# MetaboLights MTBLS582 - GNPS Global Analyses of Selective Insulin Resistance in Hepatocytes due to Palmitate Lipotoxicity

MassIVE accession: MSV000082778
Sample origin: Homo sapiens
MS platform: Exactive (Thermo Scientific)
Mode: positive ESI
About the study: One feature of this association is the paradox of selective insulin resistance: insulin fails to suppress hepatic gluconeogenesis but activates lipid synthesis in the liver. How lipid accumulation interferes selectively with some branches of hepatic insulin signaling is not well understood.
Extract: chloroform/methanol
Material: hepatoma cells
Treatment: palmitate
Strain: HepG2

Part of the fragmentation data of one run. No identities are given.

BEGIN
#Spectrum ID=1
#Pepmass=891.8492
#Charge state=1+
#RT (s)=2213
      m/z intensité
  591.582       136
  589.566       119
  327.337       102
  325.321       387
  310.310       354
  309.327       135
  308.295       999
  307.311       460
END

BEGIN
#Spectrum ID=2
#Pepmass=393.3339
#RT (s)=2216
      m/z intensité
  393.337       640
  351.693        33
  324.936        46
  217.018       999
  168.037        37
  167.034        39
  162.981        30
  151.028       364
  150.027       590
  149.024       739
  144.911        31
  133.086        43
  133.065        36
  116.957        34
   89.060        35
END

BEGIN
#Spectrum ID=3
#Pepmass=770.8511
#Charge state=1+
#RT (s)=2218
      m/z intensité
  430.912        32
  362.925       108
  294.938        33
  226.951       999
  158.964       319
   90.977       237
END

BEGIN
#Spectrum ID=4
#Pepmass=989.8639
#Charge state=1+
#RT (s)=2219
      m/z intensité
  989.862       999
  705.591       375
  689.594       308
  678.586        22
  432.488        21
  388.411        19
  356.102        19
  226.951        32
   89.953        18
END

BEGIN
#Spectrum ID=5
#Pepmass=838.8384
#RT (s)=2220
      m/z intensité
  430.915        67
  362.926       223
  294.939        55
  226.951       999
  158.964       276
   90.977       169
END

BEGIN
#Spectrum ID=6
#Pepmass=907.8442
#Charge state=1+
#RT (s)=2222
      m/z intensité
  589.567       311
  325.321       463
  308.295       999
  307.311       421
  226.952        33
END

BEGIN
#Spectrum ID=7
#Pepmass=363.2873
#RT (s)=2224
      m/z intensité
  363.287       325
  321.239        23
  226.951        40
  158.964       425
   90.977       999
END

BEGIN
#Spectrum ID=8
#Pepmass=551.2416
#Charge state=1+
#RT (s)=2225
      m/z intensité
  551.240       999
  357.147        17
  296.295        48
  282.279        69
  172.984         9
  119.847        10
  116.997         8
  100.947         8
   81.071        11
END

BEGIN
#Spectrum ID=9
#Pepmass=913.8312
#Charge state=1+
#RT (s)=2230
      m/z intensité
  913.831       999
  766.151        27
  629.559       556
  613.564       390
  413.506        24
  302.215        31
  251.860        22
  226.952       123
  216.924        37
   92.105        44
   90.978        25
END

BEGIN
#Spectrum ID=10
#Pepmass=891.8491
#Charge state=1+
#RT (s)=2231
      m/z intensité
  591.580       134
  589.569       143
  327.337       143
  325.321       421
  310.310       314
  309.327       105
  308.295       999
  307.311       392
END

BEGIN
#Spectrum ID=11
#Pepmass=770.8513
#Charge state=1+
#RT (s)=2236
      m/z intensité
  362.927       108
  294.938        27
  226.951       999
  158.964       367
   90.977       212
END

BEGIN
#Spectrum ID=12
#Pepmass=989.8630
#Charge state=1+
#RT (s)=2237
      m/z intensité
  989.860       999
  801.468        20
  705.589       462
  689.595       385
  654.195        20
  370.394        19
  283.772        20
  253.169        18
  226.951        23
  101.901        18
   92.111        19
END

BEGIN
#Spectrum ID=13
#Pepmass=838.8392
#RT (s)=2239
      m/z intensité
  430.911        49
  362.926       213
  294.939        62
  226.952       999
  158.964       268
   90.977       140
END

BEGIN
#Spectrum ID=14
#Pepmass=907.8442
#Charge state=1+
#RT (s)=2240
      m/z intensité
  589.567       289
  325.321       429
  308.295       999
  307.311       428
  226.952        40
END

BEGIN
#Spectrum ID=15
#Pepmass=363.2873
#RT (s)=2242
      m/z intensité
  363.287       342
  321.241        27
  226.952        49
  158.964       451
   90.977       999
END

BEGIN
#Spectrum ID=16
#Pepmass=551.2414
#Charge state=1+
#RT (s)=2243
      m/z intensité
  551.241       999
  357.147        43
  303.711        10
  298.347        15
  296.296        49
  295.312        10
  282.279        42
  186.178        10
   95.086        14
   80.002         7
END

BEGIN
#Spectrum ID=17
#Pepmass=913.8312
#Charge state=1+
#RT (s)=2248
      m/z intensité
  913.829       999
  807.876        20
  805.832        22
  629.559       424
  613.562       288
  566.113        19
  400.972        19
  367.372        23
  310.892        20
  226.952       105
  216.924        35
  161.961        19
  126.998        18
END

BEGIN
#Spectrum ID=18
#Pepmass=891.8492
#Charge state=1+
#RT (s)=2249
      m/z intensité
  591.583       122
  589.568       144
  327.337       106
  325.321       350
  310.310       311
  309.327       130
  308.295       999
  307.311       400
END

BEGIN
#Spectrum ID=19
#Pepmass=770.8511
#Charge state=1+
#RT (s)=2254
      m/z intensité
  430.915        41
  362.926       106
  294.939        39
  226.952       999
  158.964       349
   90.977       234
END

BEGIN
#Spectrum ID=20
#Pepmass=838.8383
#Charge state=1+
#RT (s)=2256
      m/z intensité
  430.912        69
  362.927       219
  294.939        50
  226.952       999
  158.964       247
   90.977       143
END

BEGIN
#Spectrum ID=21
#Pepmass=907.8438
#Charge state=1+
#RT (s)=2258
      m/z intensité
  589.567       295
  325.321       431
  308.295       999
  307.311       426
  226.951        27
END

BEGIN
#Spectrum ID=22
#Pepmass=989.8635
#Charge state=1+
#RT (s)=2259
      m/z intensité
  989.859       999
  750.645        20
  705.592       388
  689.596       349
  301.785        19
  226.952        30
  148.140        17
  147.953        16
END

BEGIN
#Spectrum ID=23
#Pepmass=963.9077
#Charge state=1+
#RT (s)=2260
      m/z intensité
  663.543        70
  662.539        74
  645.629       786
  381.384       999
  364.357       239
  117.139        38
  100.113       305
END

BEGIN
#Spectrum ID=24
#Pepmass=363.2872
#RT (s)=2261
      m/z intensité
  363.287       362
  321.240        26
  226.952        44
  158.964       440
   90.977       999
END

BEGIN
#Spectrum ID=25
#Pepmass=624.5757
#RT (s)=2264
      m/z intensité
  606.563       226
  589.568        34
  588.552        47
  352.896        38
  342.320       164
  341.315       138
  326.325       168
  325.328       222
  325.290       455
  324.291       419
  323.306       247
  309.298       723
  308.292       999
  307.311       288
  307.283        65
  306.280       134
  282.279        34
  226.952       646
  216.923       580
  198.956        52
  158.964       440
  149.018        26
  114.861        24
   98.961        21
   92.106        49
   90.977       313
   80.949       183
END

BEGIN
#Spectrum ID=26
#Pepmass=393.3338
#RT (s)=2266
      m/z intensité
  393.336       748
  388.372        40
  341.701        32
  324.937        39
  217.018       999
  168.037        37
  151.029       458
  150.027       679
  149.023       759
  133.086        33
   92.111        66
   89.060       139
END

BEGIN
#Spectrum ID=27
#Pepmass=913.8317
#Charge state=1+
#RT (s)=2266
      m/z intensité
  913.830       999
  763.383        23
  629.559       529
  613.564       339
  368.193        21
  350.968        21
  350.770        20
  248.083        21
  239.204        20
  233.061        19
  226.951        77
  216.923        32
  214.985        20
   96.930        18
   90.977        33
END

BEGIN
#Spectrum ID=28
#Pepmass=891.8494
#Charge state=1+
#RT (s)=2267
      m/z intensité
  591.585        97
  589.564       135
  327.337       100
  325.321       431
  310.310       313
  309.327       155
  308.295       999
  307.311       371
END

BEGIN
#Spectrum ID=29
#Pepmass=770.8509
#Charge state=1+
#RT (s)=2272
      m/z intensité
  362.927       100
  294.938        41
  226.951       999
  158.964       380
   90.977       211
END

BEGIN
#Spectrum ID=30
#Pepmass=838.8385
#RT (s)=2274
      m/z intensité
  430.914        54
  362.926       182
  294.938        51
  226.951       999
  158.964       281
   90.977       155
END

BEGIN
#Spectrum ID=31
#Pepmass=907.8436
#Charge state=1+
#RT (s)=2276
      m/z intensité
  589.567       287
  325.321       423
  308.295       999
  307.311       407
  226.952        28
END

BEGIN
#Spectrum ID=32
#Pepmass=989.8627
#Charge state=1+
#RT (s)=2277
      m/z intensité
  989.861       999
  812.291        25
  705.593       426
  689.593       402
  647.577        22
  588.556        28
  440.753        21
  307.290        23
  226.952        30
END

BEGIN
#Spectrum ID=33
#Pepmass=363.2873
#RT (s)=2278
      m/z intensité
  363.287       352
  321.238        22
  226.952        46
  158.964       453
   90.977       999
END

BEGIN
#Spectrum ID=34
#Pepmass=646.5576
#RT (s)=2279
      m/z intensité
  646.557       999
  440.505        12
  343.361        14
  306.988       110
  239.000       208
  232.027        14
END

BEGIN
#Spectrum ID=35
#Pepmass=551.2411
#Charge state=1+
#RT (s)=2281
      m/z intensité
  551.240       999
  357.147        42
  296.294        37
  282.281        62
   95.086        10
END

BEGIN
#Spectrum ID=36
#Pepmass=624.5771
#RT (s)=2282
      m/z intensité
  606.565       294
  589.564        43
  588.552       129
  342.320       175
  341.316       189
  326.325       215
  325.328       324
  325.289       450
  324.315       148
  324.289       344
  323.306       338
  309.298       676
  308.292       999
  307.311       342
  307.280       108
  306.278        39
  282.280        37
  272.907        29
  226.952       748
  220.903        29
  216.923       624
  198.957        44
  158.964       477
  106.012        23
   90.977       424
   83.086        36
   80.949       255
END

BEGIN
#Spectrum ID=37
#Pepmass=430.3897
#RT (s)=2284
      m/z intensité
  311.295        32
  226.951       429
  158.964       893
   90.977       999
   88.076       353
END

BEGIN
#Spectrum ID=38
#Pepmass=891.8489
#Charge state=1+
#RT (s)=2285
      m/z intensité
  591.584        97
  589.568       145
  327.336       106
  325.321       371
  310.310       341
  309.327       127
  308.295       999
  307.311       419
  226.950        20
   90.977        20
END

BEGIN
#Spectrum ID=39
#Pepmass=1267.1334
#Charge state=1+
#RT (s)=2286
      m/z intensité
  688.638        63
  402.356       267
  401.353       585
  385.330       410
  384.857        69
  384.326       999
  355.300        79
  343.194        77
  226.951        75
  117.070        75
   90.915        58
END

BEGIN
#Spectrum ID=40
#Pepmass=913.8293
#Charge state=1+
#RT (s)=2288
      m/z intensité
  913.828       999
  872.948        27
  629.559       595
  620.167        27
  613.564       402
  608.889        21
  541.034        24
  473.028        21
  301.208        26
  226.952       144
  158.965        74
   90.977        24
END

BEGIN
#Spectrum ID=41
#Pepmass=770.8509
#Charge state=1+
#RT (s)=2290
      m/z intensité
  430.914        26
  362.926       117
  294.939        38
  226.951       999
  158.964       388
   90.977       229
END

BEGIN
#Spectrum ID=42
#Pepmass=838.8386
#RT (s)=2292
      m/z intensité
  430.914        69
  362.926       206
  294.939        62
  226.951       999
  158.964       257
   90.977       169
END

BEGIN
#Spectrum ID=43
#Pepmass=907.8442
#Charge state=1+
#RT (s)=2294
      m/z intensité
  589.567       286
  325.321       408
  308.295       999
  307.311       418
  226.951        34
END

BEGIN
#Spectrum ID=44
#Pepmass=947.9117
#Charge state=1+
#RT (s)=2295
      m/z intensité
  790.005        48
  647.645       423
  645.630       413
  586.588        47
  543.270        40
  459.835        44
  383.400       437
  381.384       999
  366.374        93
  364.358       167
  228.175        41
  226.951        58
  178.085        38
  144.036        42
  133.898        36
  107.068        33
  100.113       485
   99.866        33
   90.977        41
END

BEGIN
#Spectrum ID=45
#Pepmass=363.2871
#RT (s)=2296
      m/z intensité
  363.287       340
  321.240        20
  226.951        41
  158.964       446
   90.977       999
END

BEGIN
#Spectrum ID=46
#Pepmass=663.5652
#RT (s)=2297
      m/z intensité
  663.565       999
  645.632        32
  607.387         8
  551.330        71
  495.266       164
  495.193         6
  439.203       102
  383.400         7
  383.140        47
  381.384       108
  379.376         5
  364.357        23
  327.078         8
  265.964         6
  117.139         8
  100.113        72
   90.977         6
END

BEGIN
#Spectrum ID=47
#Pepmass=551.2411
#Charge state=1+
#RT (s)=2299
      m/z intensité
  551.240       999
  357.145        44
  322.987        10
  296.295        46
  282.280        58
  268.265        15
  109.102        11
  108.098         9
END

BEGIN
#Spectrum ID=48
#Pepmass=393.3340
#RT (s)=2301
      m/z intensité
  393.338       659
  267.121        30
  217.018       999
  193.859        30
  167.033        37
  151.028       384
  150.027       579
  149.023       721
   95.053        25
   92.105        36
   89.060        52
END

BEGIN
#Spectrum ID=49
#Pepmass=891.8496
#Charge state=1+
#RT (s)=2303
      m/z intensité
  591.581       110
  589.566       155
  327.336       119
  325.321       413
  310.310       290
  309.327       124
  308.294       999
  307.312       358
END

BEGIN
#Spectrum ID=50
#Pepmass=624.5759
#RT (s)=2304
      m/z intensité
  606.567       266
  588.552        52
  552.515        28
  470.318        28
  352.900        38
  342.319       196
  341.316       131
  326.326       280
  325.327       327
  325.289       502
  324.312       173
  324.289       260
  323.307       285
  309.298       819
  308.292       999
  307.311       337
  307.280       107
  306.277        55
  305.294        31
  298.231        26
  226.951       662
  216.923       636
  198.957       106
  160.189        25
  158.964       490
  103.075        26
   90.977       416
   80.949       243
END

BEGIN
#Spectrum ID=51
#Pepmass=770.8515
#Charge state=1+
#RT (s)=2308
      m/z intensité
  430.913        28
  362.927       118
  226.952       999
  158.964       350
   90.977       229
END
